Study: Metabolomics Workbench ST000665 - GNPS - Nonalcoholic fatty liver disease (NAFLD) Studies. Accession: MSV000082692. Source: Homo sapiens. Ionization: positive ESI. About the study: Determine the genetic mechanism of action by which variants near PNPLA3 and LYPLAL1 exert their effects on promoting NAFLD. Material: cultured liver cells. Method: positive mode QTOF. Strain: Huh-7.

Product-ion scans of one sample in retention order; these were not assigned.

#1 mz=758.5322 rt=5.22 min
{"mz": [184.0735, 281.0475, 313.2734, 573.4823, 599.4990, 617.4552, 617.5105, 639.4527, 697.5338, 698.5248, 720.4888, 740.4789, 740.5253, 756.1276, 758.5410],
 "i": [11, 2, 2, 9, 12, 1, 13, 6, 1, 24, 3, 1, 10, 1, 100]}

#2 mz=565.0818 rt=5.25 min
{"mz": [195.0356, 310.9970, 329.0067, 371.0530, 565.0777],
 "i": [24, 6, 10, 100, 9]}

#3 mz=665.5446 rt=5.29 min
{"mz": [59.0620, 195.0367, 536.4428, 536.4757, 550.4915, 630.4755, 656.9111, 663.4073, 665.5407],
 "i": [14, 7, 1, 22, 5, 4, 4, 1, 100]}

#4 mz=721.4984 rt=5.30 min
{"mz": [184.0720, 195.0340, 467.3578, 549.4863, 662.4371, 721.4910],
 "i": [17, 5, 15, 100, 11, 58]}

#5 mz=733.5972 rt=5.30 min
{"mz": [184.0731, 657.5278, 675.5373, 733.5966],
 "i": [47, 4, 100, 19]}

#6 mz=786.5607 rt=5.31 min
{"mz": [184.0727, 599.5029, 600.5037, 601.5084, 627.5317, 728.5160, 768.5507],
 "i": [55, 6, 8, 53, 4, 100, 47]}

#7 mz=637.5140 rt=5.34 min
{"mz": [59.0616, 195.0396, 270.3171, 311.2565, 365.2263, 401.1909, 443.2426, 443.3228, 522.4467, 523.3245, 547.5396, 579.5163, 602.4853, 620.4922, 637.5112],
 "i": [18, 2, 1, 1, 1, 1, 2, 1, 2, 2, 7, 2, 6, 2, 100]}

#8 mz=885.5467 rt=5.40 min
{"mz": [339.2865, 625.5165, 627.5345, 723.5476, 779.4869, 800.5113, 823.5004, 827.5988, 868.5624, 885.5379],
 "i": [7, 100, 5, 13, 9, 5, 6, 12, 4, 51]}

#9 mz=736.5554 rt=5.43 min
{"mz": [184.0738, 311.2579, 595.4703, 678.5026],
 "i": [12, 8, 100, 33]}

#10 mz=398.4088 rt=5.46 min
{"mz": [59.0626, 340.3590, 356.3514, 380.3919, 381.2191, 398.4076],
 "i": [100, 23, 12, 12, 5, 32]}

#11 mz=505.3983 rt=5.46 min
{"mz": [59.0622, 195.0363, 505.4006],
 "i": [51, 25, 100]}

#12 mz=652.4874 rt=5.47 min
{"mz": [253.2174, 286.3254, 339.2866, 339.2977, 341.3689, 458.3971, 523.4723, 535.5035, 553.5511, 617.4719, 652.4836],
 "i": [15, 7, 7, 5, 6, 11, 100, 5, 10, 7, 11]}

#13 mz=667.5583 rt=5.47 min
{"mz": [59.0621, 59.0702, 59.0773, 195.0403, 312.2518, 340.3423, 524.4774],
 "i": [100, 26, 18, 64, 40, 42, 87]}

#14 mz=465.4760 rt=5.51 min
{"mz": [83.0871, 100.1126, 149.0228, 165.0897, 166.0960, 195.0359, 220.1456, 236.2354, 237.2384, 270.3127, 271.3188, 405.3057, 405.3286, 430.3736, 448.3521, 465.4702],
 "i": [6, 100, 7, 13, 6, 16, 5, 6, 10, 24, 75, 9, 4, 97, 37, 71]}

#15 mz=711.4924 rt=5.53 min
{"mz": [528.4734, 652.4639],
 "i": [71, 100]}

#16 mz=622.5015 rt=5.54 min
{"mz": [231.1677, 241.1892, 259.2024, 311.2563, 339.2878, 527.2280, 539.2601, 557.2635, 587.4609, 605.4993, 622.4966],
 "i": [5, 9, 17, 48, 37, 5, 5, 6, 97, 6, 100]}

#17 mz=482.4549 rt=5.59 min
{"mz": [195.0343, 224.2371, 236.2368, 252.2584, 254.2508, 264.2678, 282.2755, 283.1746, 283.1940, 383.3970, 446.4352, 447.3757, 464.4423, 465.3820, 482.4505],
 "i": [7, 12, 72, 6, 10, 19, 7, 17, 4, 6, 11, 11, 100, 15, 17]}

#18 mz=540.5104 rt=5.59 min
{"mz": [59.0629, 89.0594, 116.9658, 131.0823, 133.0891, 177.1106, 195.0372, 282.3107, 327.1986, 372.9690, 464.4367, 464.4580, 505.2625, 505.4655, 523.2859, 523.4150, 523.4344, 540.5108],
 "i": [28, 2, 3, 4, 3, 5, 13, 13, 38, 3, 4, 9, 4, 4, 2, 12, 6, 100]}

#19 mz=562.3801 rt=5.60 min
{"mz": [116.9679, 195.0356, 368.3493, 562.3815],
 "i": [10, 100, 14, 14]}

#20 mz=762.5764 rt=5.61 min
{"mz": [184.0726, 621.4863, 704.5184, 762.5690],
 "i": [17, 6, 100, 28]}

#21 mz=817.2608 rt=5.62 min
{"mz": [59.0622, 184.0704, 339.2875, 340.2928, 363.2879, 364.2920, 625.5208, 627.5309, 628.5354, 730.5389, 731.5353, 764.5328, 782.5501, 799.5667, 800.5165, 800.5412, 800.5671, 817.2584],
 "i": [9, 4, 19, 10, 13, 8, 1, 1, 6, 5, 2, 4, 2, 2, 4, 2, 8, 100]}

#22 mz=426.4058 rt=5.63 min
{"mz": [59.0625, 100.1133, 282.3148, 326.3464, 368.3530, 408.4142, 426.4047],
 "i": [100, 4, 17, 4, 47, 4, 52]}

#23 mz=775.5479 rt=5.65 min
{"mz": [184.0726, 195.0365, 339.2899, 576.5150, 589.5211, 590.5198, 603.5210, 634.4810, 717.5219, 775.5562],
 "i": [12, 7, 41, 5, 4, 43, 6, 3, 17, 100]}

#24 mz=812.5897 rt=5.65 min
{"mz": [184.0732, 613.5200, 627.5316, 754.5358],
 "i": [17, 4, 84, 100]}

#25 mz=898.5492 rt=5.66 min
{"mz": [184.0730, 704.5215, 898.5507],
 "i": [13, 100, 25]}

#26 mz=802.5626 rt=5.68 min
{"mz": [184.0726, 185.0764, 219.1738, 220.1771, 339.2869, 450.3126, 521.4543, 613.5143, 619.4783, 643.5497, 683.3958, 742.4669, 744.5260, 744.5494, 766.5452, 784.5776, 785.5255, 799.9893],
 "i": [96, 6, 95, 43, 12, 7, 6, 100, 5, 6, 6, 16, 8, 12, 6, 82, 37, 5]}

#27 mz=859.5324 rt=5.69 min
{"mz": [184.0727, 339.2878, 625.5149, 801.5750, 842.5031, 859.5325],
 "i": [5, 6, 100, 5, 17, 39]}

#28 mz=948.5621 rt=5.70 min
{"mz": [184.0723, 754.5329, 948.5646],
 "i": [11, 100, 25]}

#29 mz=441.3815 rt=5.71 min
{"mz": [59.0627, 116.9668, 149.0217, 195.0377, 217.0189, 321.2071, 354.3800, 364.2006, 380.9548, 380.9879, 382.4010, 383.3055, 383.3301, 383.4132, 423.3953, 424.3770, 441.3835],
 "i": [100, 4, 6, 11, 17, 20, 14, 19, 12, 5, 15, 39, 12, 5, 13, 16, 53]}

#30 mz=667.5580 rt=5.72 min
{"mz": [59.0623, 195.0364, 311.2614, 413.0325, 537.4754, 538.4929, 550.5347, 632.4727, 632.4941, 650.5143, 667.5594],
 "i": [15, 4, 1, 1, 2, 23, 2, 1, 2, 2, 100]}
